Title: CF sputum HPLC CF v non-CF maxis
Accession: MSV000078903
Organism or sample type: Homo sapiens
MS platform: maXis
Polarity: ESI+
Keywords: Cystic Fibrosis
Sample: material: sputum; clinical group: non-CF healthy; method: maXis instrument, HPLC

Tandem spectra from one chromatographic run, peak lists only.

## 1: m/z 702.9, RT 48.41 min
227.0 : 100
184.1 : 61
362.9 : 20
159.0 : 15
430.9 : 13
294.9 : 10
228.0 : 4
185.1 : 4
431.9 : 2

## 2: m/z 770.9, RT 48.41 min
227.0 : 100
362.9 : 67
430.9 : 31
294.9 : 14
159.0 : 10
363.9 : 9
228.0 : 6
498.9 : 5
364.9 : 4
91.0 : 4
566.9 : 3
385.3 : 3
431.9 : 3
90.0 : 2
446.9 : 2
123.7 : 2
635.9 : 2

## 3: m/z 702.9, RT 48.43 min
430.9 : 100
184.1 : 73
227.0 : 69
362.9 : 65
294.9 : 31
498.9 : 16
159.0 : 12
431.9 : 10
363.9 : 6
228.0 : 6
566.9 : 6
527.2 : 3
432.9 : 3
266.0 : 3
296.9 : 2
362.9 : 2
503.5 : 2
69.4 : 2
115.1 : 2
211.2 : 2
698.5 : 2
98.3 : 2
105.1 : 2
226.7 : 2
365.1 : 2
437.2 : 2
490.9 : 2
500.9 : 2

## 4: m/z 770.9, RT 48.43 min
227.0 : 100
362.9 : 48
430.9 : 37
294.9 : 23
159.0 : 14
228.0 : 7
498.9 : 5
363.9 : 4
431.9 : 3
51.3 : 3
566.9 : 3
184.1 : 3
107.7 : 3
413.3 : 3
164.9 : 3
264.9 : 3
702.9 : 3
164.0 : 2
169.2 : 2
195.1 : 2
226.8 : 2
308.2 : 2
364.9 : 2
57.4 : 2
146.0 : 2
568.9 : 2
54.3 : 2
151.9 : 2

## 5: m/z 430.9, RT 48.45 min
159.0 : 100
227.0 : 20
91.0 : 19
228.0 : 11
311.3 : 10
160.0 : 9
158.9 : 7
177.0 : 7
97.4 : 6
206.5 : 6
133.1 : 6
312.3 : 6
393.3 : 6
429.2 : 6
95.5 : 6
132.4 : 6
429.3 : 4

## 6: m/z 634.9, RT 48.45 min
227.0 : 100
159.0 : 16
362.9 : 11
228.0 : 8
294.9 : 2
430.9 : 2
498.9 : 2

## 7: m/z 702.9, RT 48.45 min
227.0 : 100
184.1 : 80
362.9 : 34
430.9 : 14
159.0 : 13
294.9 : 12
228.0 : 9
185.1 : 5
264.3 : 3
229.0 : 3
363.9 : 3
296.0 : 2
498.9 : 2
176.2 : 2
214.5 : 2
125.0 : 2
160.0 : 2
171.7 : 2

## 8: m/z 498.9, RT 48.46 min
159.0 : 100
227.0 : 93
160.0 : 11
496.6 : 6
91.0 : 6
163.0 : 5
49.3 : 4
108.1 : 4
188.2 : 4
228.0 : 4
433.3 : 4
82.1 : 4
362.9 : 4
427.3 : 4
229.0 : 3
230.9 : 3
499.2 : 3
177.0 : 3

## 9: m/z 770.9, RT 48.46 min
227.0 : 100
362.9 : 50
430.9 : 34
159.0 : 14
363.9 : 7
294.9 : 7
431.9 : 5
228.0 : 5
498.9 : 5
160.0 : 3
184.1 : 3
566.9 : 3
91.0 : 3
159.0 : 3
48.9 : 2
245.8 : 2
266.0 : 2
364.9 : 2
432.9 : 2
227.0 : 2
301.2 : 2
733.0 : 2
55.0 : 2
141.1 : 2
767.6 : 2

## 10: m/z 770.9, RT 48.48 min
227.0 : 100
362.9 : 70
430.9 : 45
294.9 : 18
498.9 : 7
228.0 : 6
431.9 : 6
159.0 : 5
566.9 : 5
184.1 : 5
363.9 : 4
432.9 : 4
296.9 : 4
296.0 : 3
91.0 : 3
94.0 : 3
131.7 : 3
190.8 : 3
248.1 : 3
311.0 : 3
330.9 : 3
414.3 : 3
430.7 : 3
129.7 : 3
168.7 : 3
226.6 : 3
726.6 : 3
130.9 : 2

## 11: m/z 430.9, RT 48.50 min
159.0 : 100
227.0 : 37
91.0 : 32
160.0 : 16
311.3 : 9
114.2 : 7
118.0 : 7
71.8 : 6
101.3 : 6
142.9 : 6
281.2 : 6
158.8 : 5
295.1 : 5
429.3 : 5
228.0 : 4
393.3 : 4

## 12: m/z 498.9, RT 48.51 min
227.0 : 100
159.0 : 89
91.0 : 17
160.0 : 10
228.0 : 8
158.8 : 5
495.6 : 5
363.0 : 4
177.0 : 4
497.3 : 4
67.7 : 3
107.9 : 3
159.1 : 3
221.1 : 3
139.7 : 3
229.0 : 3
365.2 : 3
71.4 : 3
82.6 : 3
199.0 : 3
209.0 : 3
294.9 : 3
366.9 : 3
497.3 : 3
496.6 : 2
298.9 : 2
362.9 : 2

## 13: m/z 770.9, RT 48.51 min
227.0 : 100
362.9 : 76
430.9 : 43
159.0 : 30
294.9 : 19
498.9 : 7
431.9 : 6
184.1 : 6
566.9 : 4
130.0 : 3
228.0 : 3
499.9 : 3
297.1 : 3
98.6 : 3
296.1 : 3
79.0 : 3
128.1 : 3
362.6 : 3
363.9 : 3
413.3 : 3
613.1 : 3
641.5 : 3
164.0 : 3
402.4 : 3
57.9 : 2
502.1 : 2
157.1 : 2
236.5 : 2

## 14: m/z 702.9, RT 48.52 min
227.0 : 100
184.1 : 67
362.9 : 32
294.9 : 12
430.9 : 11
159.0 : 10
185.1 : 5
228.0 : 4
104.1 : 3
229.0 : 3
125.0 : 2
264.3 : 2
364.9 : 2
303.0 : 2
498.9 : 2

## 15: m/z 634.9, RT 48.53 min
227.0 : 100
159.0 : 17
362.9 : 10
228.0 : 7
294.9 : 4
229.0 : 3
430.9 : 3
633.1 : 2
91.0 : 2
632.6 : 2

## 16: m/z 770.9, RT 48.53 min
227.0 : 100
362.9 : 61
430.9 : 30
294.9 : 29
159.0 : 14
363.9 : 4
229.0 : 4
431.9 : 4
296.9 : 3
566.9 : 3
228.0 : 3
498.9 : 3
58.9 : 3
634.9 : 3
203.7 : 3
431.0 : 3
164.0 : 2
226.9 : 2
131.8 : 2
323.2 : 2
130.0 : 2
363.0 : 2
414.3 : 2
86.6 : 2
134.2 : 2
160.0 : 2
293.0 : 2
316.5 : 2

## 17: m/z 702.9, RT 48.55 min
430.9 : 100
184.1 : 90
227.0 : 85
362.9 : 82
498.9 : 18
294.9 : 16
566.9 : 13
431.9 : 13
185.1 : 10
159.0 : 9
363.9 : 8
634.9 : 6
432.9 : 6
228.0 : 5
702.9 : 5
112.1 : 4
119.6 : 4
106.2 : 4
140.9 : 4
104.1 : 3
469.9 : 3
177.6 : 3
185.1 : 3
96.6 : 3
121.0 : 3
124.5 : 3
184.6 : 3
186.1 : 3

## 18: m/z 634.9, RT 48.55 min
227.0 : 100
159.0 : 23
362.9 : 16
294.9 : 6
430.9 : 5
228.0 : 4
229.0 : 2
632.1 : 2
437.2 : 2

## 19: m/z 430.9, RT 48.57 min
159.0 : 100
227.0 : 27
311.3 : 25
91.0 : 23
429.3 : 8
228.0 : 8
362.2 : 8
172.7 : 7
90.0 : 6
92.5 : 6
115.2 : 6
173.1 : 6
227.0 : 6
113.1 : 6
122.1 : 6
114.8 : 5
159.0 : 5
388.3 : 5
393.3 : 4

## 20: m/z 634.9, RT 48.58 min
227.0 : 100
159.0 : 26
362.9 : 16
228.0 : 4
294.9 : 4
430.9 : 4

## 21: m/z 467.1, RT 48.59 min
467.1 : 100
159.0 : 17
227.0 : 14
130.0 : 7
355.1 : 5
91.0 : 4
154.0 : 4
307.1 : 4
400.2 : 4
198.0 : 3

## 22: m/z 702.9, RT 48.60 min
227.0 : 100
184.1 : 69
362.9 : 34
159.0 : 10
294.9 : 9
430.9 : 7
228.0 : 4
229.0 : 4
185.1 : 3
431.9 : 2
125.0 : 2
186.1 : 2
566.9 : 2

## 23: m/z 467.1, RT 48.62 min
467.1 : 100
159.0 : 27
227.0 : 23
130.0 : 8
329.2 : 8
101.1 : 7
108.5 : 6
232.9 : 6
465.3 : 6
467.2 : 6
91.0 : 5
399.2 : 4

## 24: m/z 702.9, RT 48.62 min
227.0 : 100
184.1 : 64
362.9 : 36
294.9 : 15
159.0 : 13
430.9 : 12
185.1 : 9
363.9 : 4
228.0 : 3
229.0 : 3
437.2 : 2
125.0 : 2
498.9 : 2

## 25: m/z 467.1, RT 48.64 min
467.1 : 100
159.0 : 24
227.0 : 21
130.0 : 6
160.0 : 5
227.9 : 5
465.2 : 5
198.0 : 4

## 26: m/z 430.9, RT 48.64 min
159.0 : 100
227.0 : 32
91.0 : 23
311.3 : 13
228.0 : 8
130.2 : 6
160.0 : 6
78.8 : 6
161.0 : 5
135.5 : 5
137.0 : 5
112.9 : 5
158.9 : 5
429.3 : 5

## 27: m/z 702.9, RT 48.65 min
227.0 : 100
184.1 : 60
362.9 : 28
430.9 : 16
294.9 : 14
159.0 : 14
186.1 : 3
228.0 : 2
185.1 : 2
296.0 : 2
363.9 : 2

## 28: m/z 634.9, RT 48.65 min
227.0 : 100
159.0 : 16
362.9 : 11
228.0 : 7
294.9 : 4
430.9 : 3
229.0 : 3

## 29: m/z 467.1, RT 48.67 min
467.1 : 100
159.0 : 25
227.0 : 11
130.0 : 10
266.0 : 10
178.1 : 7
201.0 : 6
137.0 : 6
160.0 : 6
225.1 : 5
428.8 : 5
198.0 : 4

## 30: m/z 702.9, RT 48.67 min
184.1 : 100
227.0 : 97
362.9 : 29
294.9 : 17
430.9 : 10
159.0 : 9
185.1 : 7
363.9 : 5
228.0 : 4
229.0 : 3
498.9 : 3
186.1 : 2
333.2 : 2

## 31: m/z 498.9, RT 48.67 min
159.0 : 100
227.0 : 69
228.0 : 14
91.0 : 11
160.0 : 10
227.0 : 4
497.4 : 4
55.4 : 4
495.6 : 4
86.2 : 4
133.8 : 4
158.1 : 4
50.3 : 3
226.9 : 3
495.6 : 3
50.2 : 3
131.2 : 3
161.0 : 3
362.9 : 3
229.0 : 3

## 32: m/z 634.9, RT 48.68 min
227.0 : 100
159.0 : 27
362.9 : 10
294.9 : 8
228.0 : 7
430.9 : 4
229.0 : 3
631.1 : 2

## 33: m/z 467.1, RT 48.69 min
467.1 : 100
227.0 : 24
159.0 : 9
130.0 : 8
168.1 : 5
362.0 : 5
467.2 : 5
198.0 : 4
452.3 : 4
217.1 : 4
269.3 : 4
135.0 : 4
312.1 : 4
467.4 : 4

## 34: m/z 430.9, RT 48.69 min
159.0 : 100
227.0 : 22
91.0 : 12
160.0 : 7
311.3 : 5
226.8 : 5
153.0 : 5
193.1 : 5
393.3 : 4
229.0 : 4
312.3 : 4
366.3 : 4
428.3 : 4
429.3 : 3

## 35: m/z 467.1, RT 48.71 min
467.1 : 100
130.0 : 16
227.0 : 15
159.0 : 12
91.0 : 7
429.3 : 6
124.4 : 5
198.0 : 5
237.5 : 5
332.0 : 5
467.2 : 4
467.3 : 4

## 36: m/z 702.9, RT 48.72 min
227.0 : 100
184.1 : 69
362.9 : 30
294.9 : 12
430.9 : 8
159.0 : 7
228.0 : 7
363.9 : 4
125.0 : 2
364.9 : 2

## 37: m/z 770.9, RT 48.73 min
227.0 : 100
362.9 : 61
430.9 : 29
159.0 : 13
294.9 : 12
498.9 : 8
431.9 : 5
566.9 : 4
364.9 : 4
432.9 : 3
164.0 : 3
706.5 : 3
198.6 : 3
130.0 : 3
635.9 : 3
641.8 : 3
146.0 : 2
352.9 : 2
363.0 : 2
363.9 : 2
430.9 : 2
767.6 : 2
437.2 : 2
728.5 : 2
91.0 : 2
530.7 : 2
156.1 : 2
169.6 : 2

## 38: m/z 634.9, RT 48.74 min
227.0 : 100
159.0 : 18
362.9 : 12
228.0 : 6
430.9 : 4
294.9 : 3
229.0 : 3
569.4 : 2

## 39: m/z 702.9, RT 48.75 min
227.0 : 100
184.1 : 79
362.9 : 35
294.9 : 14
430.9 : 11
159.0 : 8
498.9 : 6
363.9 : 4
228.0 : 4
185.1 : 3
431.9 : 2
364.9 : 2

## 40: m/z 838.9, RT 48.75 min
430.9 : 100
362.9 : 70
227.0 : 65
498.9 : 19
159.0 : 17
566.9 : 11
294.9 : 9
431.9 : 9
432.9 : 8
363.9 : 8
634.9 : 5
80.8 : 4
91.0 : 4
229.0 : 4
449.4 : 4
438.2 : 4
216.9 : 3
499.9 : 3
184.1 : 3
540.9 : 3
226.1 : 3
283.2 : 3
228.0 : 3
393.3 : 3
420.9 : 3
433.9 : 3
490.9 : 3
173.1 : 3

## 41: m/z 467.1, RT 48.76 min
467.1 : 100
159.0 : 34
227.0 : 21
130.0 : 15
244.3 : 8
467.2 : 8
228.0 : 6
289.1 : 6
375.1 : 6
396.4 : 6
135.0 : 5
146.8 : 5
387.6 : 5
467.2 : 5
465.4 : 4

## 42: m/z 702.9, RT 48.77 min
184.1 : 100
362.9 : 93
430.9 : 90
227.0 : 78
294.9 : 32
498.9 : 29
431.9 : 17
363.9 : 17
566.9 : 14
159.0 : 11
432.9 : 8
185.1 : 7
228.0 : 6
229.0 : 6
364.9 : 5
634.9 : 5
702.9 : 5
337.1 : 5
93.3 : 4
365.1 : 4
186.1 : 4
499.9 : 4
91.6 : 4
227.0 : 4
242.9 : 4
83.9 : 4
568.9 : 4
266.0 : 3

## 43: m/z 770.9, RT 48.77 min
227.0 : 100
362.9 : 67
430.9 : 31
294.9 : 10
159.0 : 10
498.9 : 9
363.9 : 6
431.9 : 4
390.3 : 4
566.9 : 4
432.9 : 3
705.5 : 3
159.6 : 3
45.3 : 3
399.3 : 3
91.0 : 2
413.3 : 2
164.0 : 2
226.3 : 2
271.0 : 2
637.6 : 2
81.0 : 2
121.0 : 2
170.2 : 2
229.0 : 2
226.1 : 2
242.9 : 2
349.0 : 2

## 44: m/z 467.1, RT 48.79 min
467.1 : 100
227.0 : 29
159.0 : 24
198.0 : 11
130.0 : 10
165.4 : 6
119.0 : 5
125.9 : 5
244.3 : 5
369.2 : 5
131.0 : 5
427.2 : 5
467.4 : 5
228.0 : 4
396.4 : 4

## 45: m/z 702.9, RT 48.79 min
227.0 : 100
184.1 : 50
362.9 : 18
159.0 : 9
294.9 : 8
430.9 : 7
228.0 : 4
185.1 : 3
363.9 : 2

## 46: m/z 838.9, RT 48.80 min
430.9 : 100
227.0 : 69
362.9 : 64
498.9 : 31
294.9 : 22
566.9 : 13
431.9 : 11
159.0 : 8
363.9 : 7
364.9 : 6
437.2 : 6
173.1 : 5
186.1 : 4
266.0 : 4
634.9 : 4
184.1 : 4
162.9 : 4
567.9 : 4
115.1 : 4
234.3 : 4
143.8 : 4
284.9 : 4
91.0 : 3
274.1 : 3
431.1 : 3
432.9 : 3
88.5 : 3
186.2 : 3

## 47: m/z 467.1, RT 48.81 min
467.1 : 100
159.0 : 33
227.0 : 26
244.3 : 17
130.0 : 11
91.0 : 8
135.0 : 6
181.1 : 6
197.0 : 6
271.2 : 6
228.0 : 6
396.3 : 6
199.0 : 5

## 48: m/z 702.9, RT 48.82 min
227.0 : 100
184.1 : 75
362.9 : 35
294.9 : 15
430.9 : 11
159.0 : 10
228.0 : 7
431.9 : 4
296.0 : 3
104.1 : 3
185.1 : 3
229.0 : 3
363.9 : 3
125.0 : 3
364.9 : 2
115.0 : 2
566.9 : 2
108.7 : 2
570.4 : 2

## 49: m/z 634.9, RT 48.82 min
227.0 : 100
159.0 : 28
362.9 : 12
294.9 : 6
228.0 : 5
430.9 : 4
229.0 : 2

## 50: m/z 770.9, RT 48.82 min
227.0 : 100
362.9 : 45
430.9 : 41
294.9 : 16
159.0 : 6
363.9 : 6
431.9 : 5
228.0 : 5
705.5 : 3
299.1 : 3
364.9 : 3
195.0 : 3
114.2 : 3
334.9 : 2
171.0 : 2
633.5 : 2
729.5 : 2
229.0 : 2
632.5 : 2
133.1 : 2
135.9 : 2
292.0 : 2
390.3 : 2
435.9 : 2
466.2 : 2
512.4 : 2
149.9 : 2
336.9 : 2

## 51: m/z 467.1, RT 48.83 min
467.1 : 100
159.0 : 54
227.0 : 25
130.0 : 23
431.7 : 8
91.0 : 8
123.0 : 6
352.7 : 6
361.0 : 6
125.0 : 6
161.0 : 6
197.1 : 6
243.0 : 6
